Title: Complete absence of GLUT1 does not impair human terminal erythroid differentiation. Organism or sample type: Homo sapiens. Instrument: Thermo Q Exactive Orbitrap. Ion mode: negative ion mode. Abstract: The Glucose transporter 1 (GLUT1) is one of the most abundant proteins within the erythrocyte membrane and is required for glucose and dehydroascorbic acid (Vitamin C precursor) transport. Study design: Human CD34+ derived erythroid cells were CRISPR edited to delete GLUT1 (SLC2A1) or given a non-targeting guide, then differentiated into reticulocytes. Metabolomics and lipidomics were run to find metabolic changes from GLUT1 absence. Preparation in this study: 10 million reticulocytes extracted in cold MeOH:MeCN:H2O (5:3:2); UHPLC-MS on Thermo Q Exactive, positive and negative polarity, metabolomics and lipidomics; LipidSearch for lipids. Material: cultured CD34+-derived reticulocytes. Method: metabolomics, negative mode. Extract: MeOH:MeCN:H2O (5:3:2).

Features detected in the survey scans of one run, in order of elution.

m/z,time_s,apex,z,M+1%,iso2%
436.8202,226,5.4e4,-,-,-
85.0062,226,5.4e4,-,-,-
131.0155,226,5.3e4,-,-,-
98.9543,226,5.3e4,-,-,-
242.9030,226,5.2e4,-,-,-
358.8435,226,4.6e4,-,-,-
301.9071,226,4.4e4,-,-,-
201.9484,226,4.3e4,-,-,-
154.9174,226,4.2e4,-,-,-
380.8473,226,3.8e4,-,-,-
319.8840,226,3.8e4,-,-,-
204.9406,226,3.8e4,-,-,-
156.9896,226,3.8e4,-,-,-
226.9425,226,3.6e4,-,-,-
124.9669,226,3.6e4,-,-,-
216.9087,226,3.5e4,-,-,-
158.1255,226,3.5e4,-,-,-
155.0004,226,3.3e4,-,-,-
317.8895,226,3.2e4,-,-,-
179.9434,226,3.0e4,-,-,-
137.0230,226,2.7e4,-,-,-
78.9640,226,2.6e4,-,-,-
203.9443,226,2.5e4,-,-,-
483.2608,226,2.5e4,-,-,-
185.1172,226,2.5e4,-,-,-
132.0288,226,2.4e4,-,-,-
159.0286,226,2.4e4,-,-,-
213.1489,226,2.3e4,-,-,-
173.9564,226,2.2e4,-,-,-
141.9812,226,2.1e4,-,-,-
282.9183,226,1.9e4,-,-,-
177.9477,226,1.9e4,-,-,-
303.9031,226,1.8e4,-,-,-
306.0762,226,1.8e4,-,-,-
299.8779,226,1.8e4,-,-,-
254.9607,226,1.8e4,-,-,-
220.9553,226,1.7e4,-,-,-
274.8886,226,1.6e4,-,-,-
319.9178,226,1.5e4,-,-,-
216.9179,226,1.5e4,-,-,-
294.8956,226,1.3e4,-,-,-
145.0856,226,1.3e4,-,-,-
109.0392,226,1.3e4,-,-,-
234.9362,226,1.2e4,-,-,-
390.2413,226,1.2e4,-,-,-
339.0026,226,9.6e3,-,-,-
156.9417,227,5.1e4,-,-,-
164.8879,227,4.8e4,-,-,-
376.8557,227,4.1e4,1,35,-
161.8883,227,3.2e4,-,-,-
180.8585,227,3.2e4,-,-,-
162.8872,227,3.1e4,-,-,-
158.8891,227,2.6e4,-,-,-
476.2071,227,2.5e4,-,-,-
163.8885,227,2.2e4,-,-,-
160.8877,227,2.0e4,-,-,-
339.7959,227,2.0e4,-,-,-
118.9406,227,1.9e4,-,-,-
374.8596,227,1.9e4,-,-,-
446.2286,227,1.9e4,-,-,-
166.8899,227,1.9e4,-,-,-
194.9265,227,1.8e4,-,-,-
342.7983,227,1.7e4,-,-,-
364.2258,227,1.4e4,-,-,-
256.9222,227,1.3e4,-,-,-
372.8625,227,1.0e4,-,-,-
140.9847,227,9.2e3,-,-,-
155.9456,227,8.5e3,-,-,-
436.1997,227,3.5e4,-,-,-
338.7948,227,3.0e4,-,-,-
78.9565,227,2.9e4,-,-,-
334.7971,227,2.5e4,-,-,-
314.8938,227,2.4e4,-,-,-
302.0515,227,2.1e4,-,-,-
350.2099,227,2.1e4,-,-,-
296.8826,227,1.9e4,-,-,-
476.1506,227,1.7e4,-,-,-
452.1738,227,1.6e4,-,-,-
242.8665,227,1.6e4,-,-,-
336.7949,227,1.6e4,-,-,-
134.9145,227,1.5e4,-,-,-
263.4749,227,1.4e4,-,-,-
482.2145,227,1.4e4,-,-,-
311.1683,227,1.1e4,-,-,-
757.4900,227,1.1e4,-,-,-
584.3568,227,1.0e4,-,-,-
262.8185,227,7.9e3,-,-,-
158.8919,227,5.7e4,-,-,-
340.7957,227,3.9e4,-,-,-
460.2445,227,3.0e4,-,-,-
337.7962,227,2.7e4,-,-,-
299.0440,227,2.3e4,-,-,-
320.0621,227,2.2e4,-,-,-
140.9826,227,2.2e4,-,-,-
133.0128,227,2.1e4,-,-,-
204.9031,227,2.1e4,-,-,-
346.0556,227,2.0e4,-,-,-
310.8549,227,1.6e4,-,-,-
112.9358,227,1.3e4,-,-,-
275.8785,227,1.1e4,-,-,-
441.2367,227,1.0e4,-,-,-
164.8942,228,6.2e4,-,-,-
161.8928,228,5.8e4,-,-,-
352.8561,228,5.2e4,-,-,-
171.1378,228,4.4e4,-,-,-
312.8559,228,2.1e4,-,-,-
74.9602,228,1.8e4,-,-,-
400.2230,228,1.7e4,-,-,-
137.9948,228,1.6e4,-,-,-
99.9699,228,1.6e4,-,-,-
249.8760,228,1.1e4,-,-,-
256.8655,228,1.1e4,-,-,-
438.1969,228,1.0e4,-,-,-
308.8547,228,9.5e3,-,-,-
132.9449,228,8.4e3,-,-,-
217.8532,228,6.0e4,-,-,-
138.9091,228,3.7e4,-,-,-
274.3526,228,2.7e4,-,-,-
404.2567,228,2.2e4,-,-,-
309.8558,228,1.6e4,-,-,-
476.2192,228,1.5e4,-,-,-
456.2185,228,1.4e4,-,-,-
306.8566,228,1.3e4,-,-,-
318.8477,228,8.3e3,-,-,-
595.0998,228,7.1e3,-,-,-
505.9879,229,5.7e4,-,-,-
166.9739,229,5.2e4,-,-,-
314.3358,229,5.0e4,-,-,-
214.8585,229,3.0e4,-,-,-
158.9241,229,2.7e4,-,-,-
392.2570,229,2.5e4,-,-,-
111.0072,229,1.6e4,-,-,-
154.9738,229,1.6e4,-,-,-
132.9220,229,1.5e4,-,-,-
95.9786,229,1.4e4,-,-,-
184.9846,229,1.3e4,-,-,-
469.7460,229,1.2e4,-,-,-
240.0811,229,1.1e4,-,-,-
80.0101,229,1.0e4,-,-,-
241.8698,229,1.0e4,-,-,-
271.2276,229,8.7e3,-,-,-
296.8284,229,8.0e3,-,-,-
543.9438,229,8.0e3,-,-,-
178.8872,229,7.9e3,-,-,-
278.9277,229,7.5e3,-,-,-
302.9075,229,2.2e4,-,-,-
480.1828,229,1.9e4,-,-,-
166.9824,229,9.6e3,-,-,-
118.8981,229,8.3e3,-,-,-
438.8042,229,6.5e3,-,-,-
338.9885,230,9.2e3,-,-,-
373.2967,230,8.4e3,-,-,-
180.9510,230,6.8e3,-,-,-
321.0808,230,6.5e3,-,-,-
150.9876,230,5.9e3,-,-,-
286.9337,230,3.2e4,-,-,-
394.3017,230,3.0e4,-,-,-
273.8828,230,1.7e4,-,-,-
154.8831,230,1.7e4,-,-,-
199.9528,230,1.7e4,-,-,-
358.8373,230,8.9e3,-,-,-
434.2851,230,8.4e3,-,-,-
259.9202,230,7.8e3,-,-,-
113.9502,230,7.7e3,-,-,-
330.9187,230,7.0e3,-,-,-
281.3604,230,6.7e3,-,-,-
426.0219,231,3.0e4,-,-,-
406.2725,231,2.1e4,-,-,-
196.9093,231,1.7e4,-,-,-
236.8867,231,1.4e4,-,-,-
364.8769,231,1.2e4,-,-,-
338.8476,231,1.0e4,-,-,-
324.9193,231,9.1e3,-,-,-
238.8353,231,7.8e3,-,-,-
116.9580,231,5.9e3,-,-,-
220.8865,231,5.6e3,-,-,-
254.8647,231,5.6e3,-,-,-
292.8912,231,5.3e3,-,-,-
356.8979,231,4.9e3,-,-,-
389.7800,231,4.8e3,-,-,-
123.0073,231,4.7e3,-,-,-
190.8602,231,4.4e3,-,-,-
258.9208,231,3.0e4,-,-,-
178.8832,231,1.9e4,-,-,-
276.9313,231,1.7e4,-,-,-
150.8883,231,1.5e4,-,-,-
298.8648,231,1.3e4,-,-,-
139.9742,231,1.2e4,-,-,-
257.9245,231,8.8e3,-,-,-
152.9380,231,4.8e3,-,-,-
198.9534,232,4.0e4,-,-,-
161.0991,232,1.5e4,-,-,-
197.9571,232,1.3e4,-,-,-
95.9841,232,1.1e4,-,-,-
252.9238,232,6.0e3,-,-,-
258.8814,232,5.6e3,-,-,-
256.9019,232,2.2e4,-,-,-
336.8982,232,1.6e4,1,24,89
394.8671,232,1.3e4,-,-,-
197.8941,232,8.3e3,-,-,-
